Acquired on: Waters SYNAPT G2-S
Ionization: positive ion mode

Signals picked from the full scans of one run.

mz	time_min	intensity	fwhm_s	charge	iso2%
143.9610	3.10	3.1e2	36	-	-
311.9348	3.10	2.4e2	28	-	-
158.0032	3.10	1.8e2	28	-	-
261.1324	3.10	1.5e2	21	-	-
192.9486	3.18	1.6e3	161	-	-
755.1172	3.18	7.3e2	36	2	-
102.0135	3.18	7.0e2	124	-	-
288.9201	3.18	4.4e2	36	-	-
169.9333	3.18	4.3e2	21	-	-
213.8894	3.18	3.2e2	204	-	-
124.0868	3.18	3.2e2	56	-	-
367.8237	3.18	2.9e2	79	-	-
219.9277	3.18	2.6e2	25	-	-
285.8779	3.18	2.6e2	21	-	-
303.8840	3.18	2.1e2	96	-	-
121.9575	3.18	1.7e2	20	-	-
201.9256	3.18	1.6e2	48	-	-
201.1112	3.24	5.8e2	48	-	-
156.0425	3.24	5.8e2	156	-	-
295.1518	3.24	5.3e2	76	-	-
223.0943	3.24	5.0e2	64	-	-
347.2023	3.24	3.9e2	28	-	-
279.1571	3.24	2.3e2	25	-	-
105.9632	3.24	2.2e2	184	-	-
149.9557	3.24	1.9e2	51	-	-
237.9313	3.24	1.9e2	31	-	-
114.9714	3.31	1.5e3	232	-	-
755.3666	3.31	8.1e2	31	2	-
193.9168	3.31	7.3e2	143	-	-
230.8906	3.31	3.5e2	64	-	-
381.2224	3.31	2.7e2	36	-	-
181.9876	3.31	2.7e2	33	-	-
329.8462	3.31	2.5e2	72	-	-
379.7924	3.31	2.0e2	36	-	-
193.9315	3.31	1.9e2	48	-	-
119.9571	3.31	1.9e2	28	-	-
124.9564	3.37	6.7e2	76	-	-
414.2691	3.37	6.4e2	227	-	-
780.9897	3.37	3.7e2	68	-	-
271.1542	3.37	3.3e2	25	-	-
152.9796	3.37	2.2e2	92	-	-
138.9825	3.37	1.9e2	40	-	-
272.8809	3.37	1.9e2	40	-	-
184.8855	3.43	9.1e2	255	-	-
780.7935	3.43	7.0e2	12	-	-
131.9507	3.43	6.8e2	124	-	-
135.0445	3.43	5.0e2	36	-	-
233.1151	3.43	4.0e2	40	-	-
167.1074	3.43	3.8e2	36	-	-
287.9168	3.43	3.4e2	68	-	-
161.0959	3.43	2.7e2	76	-	-
146.0608	3.43	2.3e2	23	-	-
149.0242	3.43	2.2e2	87	-	-
168.9164	3.43	2.2e2	51	-	-
325.1641	3.43	2.1e2	31	-	-
248.9015	3.43	2.0e2	20	-	-
125.9640	3.43	1.8e2	40	-	-
167.9948	3.43	1.4e2	40	-	-
130.0653	3.51	7.5e2	16	-	-
221.0616	3.51	5.9e2	16	-	-
381.2259	3.51	3.8e2	25	-	-
124.9653	3.51	3.8e2	100	-	-
215.8896	3.51	3.7e2	207	-	-
296.9058	3.51	3.1e2	31	-	-
118.0654	3.51	3.0e2	36	-	-
142.9865	3.51	2.6e2	56	-	-
226.9522	3.51	2.1e2	125	-	-
389.8125	3.51	1.9e2	44	-	-
411.7575	3.51	1.8e2	33	-	-
335.8650	3.51	1.7e2	61	-	-
213.9232	3.57	6.4e2	156	-	-
247.8921	3.57	6.1e2	79	-	-
255.8778	3.57	3.7e2	64	-	-
391.2285	3.57	2.6e2	21	-	-
133.0656	3.57	1.7e2	28	-	-
269.9115	3.64	1.5e3	236	-	-
223.9073	3.64	7.5e2	240	-	-
191.9322	3.64	7.4e2	89	-	-
215.1243	3.64	3.2e2	35	-	-
177.9043	3.64	2.2e2	21	-	-
317.8522	3.64	2.0e2	56	-	-
146.0609	3.64	1.9e2	24	-	-
363.8663	3.64	1.7e2	40	-	-
270.9081	3.70	7.8e2	192	-	-
193.9197	3.70	6.4e2	23	-	-
243.1192	3.70	3.0e2	31	-	-
317.1932	3.70	3.0e2	40	-	-
183.9317	3.70	1.9e2	72	-	-
216.9318	3.70	1.8e2	56	-	-
275.8872	3.78	4.4e2	49	-	-
249.1093	3.78	3.5e2	117	-	-
310.9378	3.78	3.1e2	160	-	-
143.9821	3.78	3.0e2	59	-	-
221.1152	3.78	2.6e2	87	-	-
267.1360	3.78	2.1e2	40	-	-
189.9451	3.78	2.0e2	44	-	-
110.0090	3.78	1.9e2	48	-	-
408.8533	3.78	1.9e2	56	-	-
392.8171	3.78	1.8e2	36	-	-
755.6235	3.84	4.8e2	52	-	-
185.9271	3.84	4.6e2	31	-	-
241.8835	3.84	4.3e2	92	-	-
193.1310	3.84	3.1e2	117	-	-
210.9394	3.84	2.5e2	76	-	-
201.0738	3.84	2.5e2	79	-	-
195.1212	3.84	1.4e2	56	-	-
290.8583	3.89	1.4e3	179	1	-
192.9225	3.89	4.3e2	20	-	-
265.1421	3.89	4.2e2	56	-	-
110.9611	3.89	3.1e2	105	-	-
127.9792	3.89	2.0e2	40	-	-
158.0038	3.89	1.7e2	40	-	-
266.9152	3.97	6.3e2	76	-	-
168.9267	3.97	3.0e2	41	-	-
128.9523	3.97	2.7e2	44	-	-
194.9279	3.97	1.8e2	31	-	-
159.9683	3.97	1.5e2	31	-	-
309.9370	4.03	1.5e3	245	-	-
257.1363	4.03	7.4e2	21	-	-
101.9402	4.03	4.9e2	219	-	-
166.9592	4.03	4.7e2	152	-	-
243.8985	4.03	3.5e2	112	-	-
263.9045	4.03	3.2e2	51	-	-
145.9300	4.03	3.2e2	120	-	-
192.9388	4.03	3.0e2	48	-	-
329.8471	4.03	2.8e2	48	-	-
201.9259	4.03	2.2e2	28	-	-
131.9725	4.03	2.0e2	59	-	-
209.9501	4.03	1.9e2	76	-	-
240.8834	4.03	1.7e2	44	-	-
311.8353	4.03	1.7e2	92	-	-
179.9379	4.03	1.5e2	31	-	-
229.8596	4.03	1.3e2	25	-	-
396.7956	4.03	1.3e2	21	-	-
295.8709	4.03	1.3e2	56	-	-
283.2254	4.03	1.2e2	20	-	-
181.9330	4.11	1.5e3	232	-	-
227.8844	4.11	8.5e2	244	-	-
222.9599	4.11	6.8e2	84	-	-
241.0673	4.11	6.7e2	52	-	-
275.8925	4.11	3.1e2	31	-	-
126.9602	4.11	2.2e2	123	-	-
102.9546	4.17	4.1e2	104	-	-
140.9908	4.17	4.0e2	36	-	-
323.1463	4.17	3.0e2	35	-	-
199.9436	4.17	2.6e2	92	-	-
181.0471	4.17	2.5e2	21	-	-
549.1820	4.25	7.3e2	20	-	-
130.0082	4.25	2.4e2	125	-	-
248.9062	4.25	2.2e2	76	-	-
115.9409	4.25	2.0e2	48	-	-
211.9278	4.25	1.3e2	25	-	-
551.1822	4.30	6.3e2	15	-	-
138.9660	4.30	4.7e2	56	-	-
221.1627	4.30	2.6e2	40	-	-
191.1028	4.30	2.3e2	33	-	-
279.1558	4.30	2.0e2	79	-	-
133.9771	4.30	1.6e2	36	-	-
215.1275	4.36	1.4e3	36	-	-
256.1237	4.36	8.2e2	28	-	-
286.0517	4.36	7.3e2	28	-	-
309.1672	4.36	5.6e2	20	-	-
177.9016	4.36	4.5e2	95	-	-
475.1475	4.36	3.8e2	25	-	-
193.9323	4.36	3.0e2	28	-	-
375.8494	4.36	2.6e2	100	-	-
361.2176	4.36	2.6e2	49	-	-
172.8625	4.36	2.0e2	140	-	-
119.9572	4.36	1.3e2	44	-	-
141.9708	4.44	1.1e3	15	-	-
359.9920	4.44	4.4e2	15	-	-
140.9876	4.44	1.8e2	64	-	-
110.9767	4.44	1.4e2	52	-	-
179.9175	4.50	8.7e2	245	-	-
125.9866	4.50	7.6e2	136	-	-
237.9381	4.50	5.4e2	25	-	-
219.9264	4.50	3.9e2	40	-	-
178.0348	4.50	3.8e2	28	-	-
234.8632	4.50	3.3e2	117	-	-
479.2849	4.50	3.0e2	23	-	-
124.0871	4.50	2.3e2	79	-	-
280.0955	4.50	2.2e2	23	-	-
142.9875	4.50	1.8e2	33	-	-
311.9341	4.50	1.8e2	48	-	-
195.0993	4.50	1.7e2	56	-	-
271.0862	4.58	4.4e2	25	-	-
242.8911	4.58	4.1e2	52	-	-
119.0886	4.58	3.0e2	84	-	-
258.8847	4.58	2.8e2	36	-	-
238.9347	4.58	2.5e2	80	-	-
158.9617	4.63	1.7e3	244	-	-
196.9127	4.63	9.7e2	153	-	-
138.9897	4.63	7.9e2	151	-	-
335.1810	4.63	5.5e2	23	-	-
226.1588	4.63	2.4e2	31	-	-
174.9377	4.63	2.1e2	100	-	-
193.9364	4.63	1.9e2	40	-	-
247.8971	4.71	4.8e2	40	-	-
287.9187	4.71	4.6e2	64	-	-
243.9007	4.71	4.0e2	56	-	-
